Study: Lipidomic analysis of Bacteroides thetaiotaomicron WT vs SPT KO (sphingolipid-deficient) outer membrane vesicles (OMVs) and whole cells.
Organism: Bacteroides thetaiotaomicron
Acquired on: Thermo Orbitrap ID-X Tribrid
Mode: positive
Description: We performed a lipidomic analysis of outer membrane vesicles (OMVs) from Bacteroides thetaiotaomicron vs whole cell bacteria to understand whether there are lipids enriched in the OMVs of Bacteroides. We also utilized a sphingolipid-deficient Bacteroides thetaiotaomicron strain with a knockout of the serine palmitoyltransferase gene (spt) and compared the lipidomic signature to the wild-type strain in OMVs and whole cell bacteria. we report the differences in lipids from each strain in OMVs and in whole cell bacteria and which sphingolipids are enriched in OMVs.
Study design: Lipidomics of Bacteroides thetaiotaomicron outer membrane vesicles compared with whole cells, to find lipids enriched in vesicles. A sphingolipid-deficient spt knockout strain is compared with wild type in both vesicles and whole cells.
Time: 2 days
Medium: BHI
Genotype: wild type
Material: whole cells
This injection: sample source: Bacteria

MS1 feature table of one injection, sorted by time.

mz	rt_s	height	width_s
669.464	389	7.8e4	4
615.456	389	2.9e5	3
431.244	389	1.6e5	15
439.282	389	1.5e5	7
577.448	389	1.4e5	8
747.496	389	7.3e4	3
731.531	390	1.1e5	2
593.443	390	2.5e5	3
571.429	391	2.6e5	3
442.868	391	7.5e4	50
549.415	392	2.8e5	4
752.563	392	8.8e4	8
568.470	392	4.1e5	3
527.403	392	1.9e5	3
468.867	392	1.6e5	90
650.439	392	1.4e5	5
474.884	392	8.6e4	76
550.417	392	8.2e4	9
288.922	393	9.7e4	93
640.401	393	3.0e5	3
406.896	393	1.1e5	91
992.746	393	7.7e4	3
544.457	393	6.7e4	6
376.298	394	1.7e5	3
505.390	394	1.6e5	3
303.305	394	1.6e5	3
707.534	394	1.2e5	3
483.377	394	1.1e5	3
948.720	394	9.8e4	3
681.490	394	3.1e5	8
580.398	394	2.0e5	10
701.620	394	7.3e4	3
838.488	394	7.0e4	3
854.453	395	7.3e4	3
904.693	395	9.1e4	3
860.667	396	1.1e5	3
712.414	396	2.2e5	3
706.397	396	1.4e5	3
551.429	396	1.1e5	4
816.641	397	1.3e5	3
729.404	397	1.0e5	3
682.493	397	8.4e4	7
330.699	397	7.3e4	2
774.384	397	6.7e4	3
631.435	397	1.8e5	3
771.466	397	1.2e5	4
608.523	398	2.9e5	3
772.615	398	1.2e5	3
586.541	398	1.0e5	4
728.589	399	1.2e5	3
419.298	399	6.8e4	2
756.503	399	2.2e5	7
527.413	399	1.3e5	3
787.443	399	2.4e5	3
804.470	399	1.6e5	3
684.562	400	9.5e4	3
318.876	400	9.1e4	94
628.195	401	1.7e5	3
458.275	401	2.3e5	15
664.455	401	1.7e5	3
640.536	401	9.0e4	2
293.175	401	4.4e5	9
441.280	401	1.2e5	10
419.299	401	8.9e4	9
693.490	402	1.6e5	9
596.510	402	8.2e4	3
642.413	402	2.9e5	4
503.268	403	6.8e4	10
606.469	403	1.5e5	8
875.580	403	1.0e5	9
275.164	403	3.7e5	9
727.440	403	3.5e5	7
477.369	403	3.5e5	13
214.918	403	1.5e5	131
765.387	403	1.3e5	7
450.358	403	7.2e4	10
744.466	404	2.7e5	7
324.893	404	1.3e5	77
749.422	404	1.2e5	7
652.419	405	1.1e5	11
638.439	405	3.5e5	3
708.481	405	8.0e4	3
419.334	405	7.4e4	7
441.316	405	1.0e5	8
818.518	406	3.1e5	3
760.351	406	7.4e4	3
676.399	406	1.6e5	3
558.473	406	1.6e5	9
705.462	406	8.3e4	3
698.381	406	6.6e4	3
228.933	407	2.3e5	15
692.364	407	9.0e4	4
692.486	407	3.6e5	9
441.282	407	9.2e4	17
560.504	408	6.8e4	3
256.906	408	1.0e5	93
282.905	408	1.0e5	94
563.428	409	3.3e5	9
489.313	410	2.4e5	3
664.455	411	1.2e5	5
645.451	411	1.6e5	5
493.425	411	6.5e4	4
541.429	412	4.8e5	3
785.482	412	1.8e5	6
823.441	412	1.7e5	3
839.406	412	1.7e5	3
907.393	412	7.6e4	4
616.395	413	2.4e5	4
638.377	413	9.9e4	4
678.366	413	9.4e4	4
623.476	413	8.4e4	4
453.394	413	1.7e5	4
700.347	413	1.3e5	4
632.360	413	9.9e4	4
694.502	413	3.4e5	5
461.316	413	6.9e4	3
875.629	414	8.4e4	7
565.444	414	3.3e5	4
635.991	414	8.9e4	8
582.453	415	1.9e5	3
435.338	415	7.2e4	10
560.471	415	6.8e4	4
471.287	415	1.3e5	10
685.492	415	9.8e4	3
873.622	415	4.5e5	10
726.438	415	1.8e5	3
635.489	415	1.5e5	8
887.638	415	8.4e4	7
814.544	416	9.9e4	3
929.393	416	9.8e4	4
853.407	416	7.0e4	4
861.405	417	1.8e5	4
923.376	417	1.7e5	3
782.411	417	1.6e5	3
915.377	417	1.4e5	4
771.420	417	1.2e5	2
800.396	417	1.1e5	3
864.380	417	9.4e4	4
838.439	417	8.9e4	4
834.390	417	7.6e4	2
491.385	417	6.9e4	8
779.904	417	6.8e4	4
785.419	417	3.6e5	4
909.360	417	2.4e5	4
760.429	417	1.1e5	3
521.418	417	9.5e4	4
951.348	417	8.3e4	4
585.448	418	7.9e4	3
832.534	419	4.1e5	4
814.482	419	6.7e4	3
792.500	419	2.0e5	3
808.465	420	2.1e5	3
876.453	420	8.3e4	3
656.429	420	3.7e5	5
735.442	420	7.5e4	2
719.477	420	7.6e4	3
704.382	421	7.9e4	4
688.416	421	7.8e4	4
358.891	421	6.6e4	92
647.463	422	2.3e5	3
228.933	422	2.2e5	25
643.489	423	8.7e4	2
537.452	423	1.3e5	4
674.438	423	9.2e4	5
620.429	424	1.9e5	12
613.515	424	6.8e4	4
549.413	424	6.6e4	10
922.613	424	7.8e4	15
450.873	426	7.8e4	13
665.012	426	7.1e4	8
498.415	426	6.5e4	6
690.414	427	2.0e5	3
706.379	427	1.3e5	3
921.610	427	1.2e5	14
774.367	427	8.3e4	3
670.525	427	7.3e4	4
664.510	427	1.2e5	7
340.357	428	4.1e5	3
362.339	428	1.6e5	3
680.486	428	9.5e4	3
539.374	428	2.3e5	2
580.463	428	2.0e5	7
666.471	428	1.6e5	5
556.457	428	1.1e5	4
784.498	428	8.1e4	5
596.469	429	4.6e5	3
799.497	429	2.3e5	3
574.487	429	1.0e5	3
637.492	429	4.2e5	6
714.363	429	2.5e5	10
646.376	429	2.2e5	7
521.258	429	1.3e5	9
796.534	429	1.0e5	7
782.351	429	9.0e4	6
790.349	429	6.7e4	7
652.393	430	2.0e5	7
828.560	430	1.6e5	3
479.371	430	1.2e5	3
728.379	430	1.1e5	6
611.438	430	1.1e5	7
776.334	430	9.9e4	9
706.502	430	2.6e5	3
692.381	430	2.2e5	10
767.471	430	8.6e4	7
699.507	431	4.7e5	3
659.467	431	3.4e5	3
469.329	431	4.1e5	16
539.467	431	9.3e4	7
715.366	431	8.8e4	10
537.413	432	2.2e5	3
890.468	432	2.2e5	3
828.498	432	1.5e5	3
952.439	432	1.3e5	3
706.397	432	1.0e5	7
983.614	432	9.5e4	4
647.379	432	8.6e4	7
966.454	432	8.0e4	3
467.410	432	4.2e5	7
519.275	432	1.3e5	7
715.455	432	9.4e4	2
726.446	432	6.7e4	3
653.396	433	7.6e4	7
525.507	433	6.8e4	7
708.518	433	6.7e4	5
1215.850	433	6.6e4	3
560.431	433	1.4e5	3
491.341	433	9.8e4	4
832.501	433	9.8e4	3
388.355	433	8.7e4	2
711.914	433	6.9e4	4
366.373	433	2.9e5	3
463.309	433	2.3e5	3
536.465	433	2.1e5	6
481.320	433	1.4e5	3
788.976	433	1.3e5	5
1362.892	433	1.0e5	2
523.367	433	9.9e4	3
700.923	433	9.8e4	3
807.950	433	9.3e4	5
664.455	433	8.6e4	7
815.474	433	8.6e4	3
740.891	433	8.6e4	6
636.496	433	7.3e4	3
923.376	434	3.3e5	5
774.445	434	2.9e5	2
796.427	434	2.8e5	3
785.436	434	2.6e5	2
875.421	434	2.4e5	5
937.391	434	1.9e5	6
929.393	434	1.7e5	6
514.483	434	1.5e5	3
852.455	434	1.4e5	4
509.351	434	1.4e5	3
943.409	434	1.3e5	5
477.325	434	1.2e5	5
853.440	434	8.5e4	3
1005.379	434	7.3e4	6
848.405	434	6.9e4	2
558.313	434	6.6e4	5
799.435	434	4.8e5	6
793.920	434	2.0e5	3
814.412	434	1.8e5	3
965.364	434	9.3e4	7
878.396	434	9.3e4	6
810.958	435	1.1e5	5
991.363	435	7.9e4	6
867.422	435	7.6e4	7
897.377	435	6.6e4	4
670.444	435	3.7e5	9
621.445	435	2.3e5	3
846.550	435	1.9e5	3
683.460	435	1.8e5	3
535.433	435	9.2e4	7
661.479	435	4.5e5	6
524.504	435	1.7e5	7
507.441	435	1.3e5	3
828.944	435	8.2e4	5
834.513	435	7.5e4	4
799.967	436	1.3e5	5
678.505	436	1.2e5	3
581.453	436	9.8e4	2
808.451	436	8.2e4	5
784.499	436	7.7e4	4
540.426	436	1.9e5	3
679.487	436	6.8e4	4
545.381	436	6.7e4	3
657.505	437	2.3e5	3
541.387	437	1.8e5	5
674.532	437	7.1e4	3
536.431	437	8.7e4	3
709.513	437	6.9e4	7
718.397	438	1.3e5	6
693.531	438	7.5e4	6
702.432	438	1.4e5	5
740.379	438	8.2e4	6
688.454	438	1.8e5	4
598.481	439	2.0e5	3
663.508	439	8.2e4	4
726.412	440	2.1e5	3
685.447	440	1.3e5	2
856.370	440	8.8e4	4
802.398	440	8.1e4	3
656.427	440	7.7e4	4
720.395	440	3.9e5	3
788.382	440	2.5e5	3
541.429	440	1.1e5	3
766.400	440	1.1e5	3
427.378	440	9.7e4	3
850.353	440	9.3e4	2
824.354	440	7.1e4	3
449.360	440	6.6e4	3
695.534	441	2.7e5	3
667.474	441	2.7e5	6
452.870	441	1.4e5	10
513.397	442	3.6e5	3
569.364	442	1.1e5	3
563.428	442	7.8e4	7
591.460	442	2.8e5	7
548.435	442	9.3e4	4
406.896	442	8.2e4	9
846.513	442	6.7e4	3
842.576	442	1.2e5	4
810.549	443	1.1e5	6
798.514	443	1.3e5	3
467.292	444	2.5e5	3
445.310	444	1.9e5	3
694.502	444	9.7e4	3
843.517	444	6.9e4	2
671.419	444	6.5e4	3
592.455	445	1.7e5	2
832.338	445	1.2e5	4
781.487	445	1.2e5	7
735.505	445	8.6e4	3
751.954	445	8.4e4	5
758.447	445	6.7e4	7
740.462	445	3.0e5	5
796.366	445	2.7e5	4
813.512	445	1.9e5	3
1303.885	445	1.8e5	3
697.394	445	1.8e5	3
534.413	445	1.7e5	6
764.350	445	1.4e5	4
1306.820	445	1.2e5	3
1062.673	445	1.2e5	3
748.443	445	1.1e5	2
807.339	445	7.1e4	4
729.470	446	4.7e5	3
1309.827	446	4.6e5	3
790.349	446	4.4e5	4
1419.986	446	4.3e5	2
574.447	446	3.9e5	3
1262.855	446	3.6e5	2
804.365	446	3.0e5	4
1295.827	446	2.4e5	3
745.369	446	1.8e5	3
723.387	446	1.6e5	4
1051.180	446	1.5e5	3
1362.401	446	1.4e5	2
769.940	446	1.3e5	3
971.110	446	1.3e5	2
988.118	446	1.3e5	3
733.365	446	1.2e5	3
858.337	446	1.2e5	4
735.387	446	1.1e5	3
1362.901	446	1.1e5	2
1019.103	446	1.1e5	3
510.488	446	1.1e5	2
1441.968	446	1.1e5	3
1351.911	446	1.0e5	2
1070.655	446	1.0e5	3
535.416	446	1.0e5	2
1073.162	446	9.6e4	3
873.355	446	8.4e4	3
735.459	446	7.6e4	2
718.350	446	6.9e4	3
908.324	446	6.6e4	5
681.386	446	4.8e5	3
670.395	446	4.7e5	3
673.488	446	4.6e5	3
663.400	446	4.4e5	3
1266.365	446	4.3e5	2
742.395	446	4.2e5	3
1281.829	446	3.7e5	3
1284.836	446	3.6e5	2
680.498	446	3.5e5	2
1273.846	446	3.5e5	2
1272.945	446	3.1e5	2
1276.853	446	3.0e5	2
1288.346	446	2.5e5	2
1282.331	446	2.4e5	2
694.386	446	1.9e5	2
966.135	446	1.7e5	3
655.950	446	1.6e5	2
1292.819	446	1.5e5	2
596.429	446	1.5e5	2
1040.189	446	1.4e5	3
1299.840	446	1.4e5	2
1254.873	446	1.3e5	1
349.673	446	1.2e5	4
1381.373	446	1.1e5	3
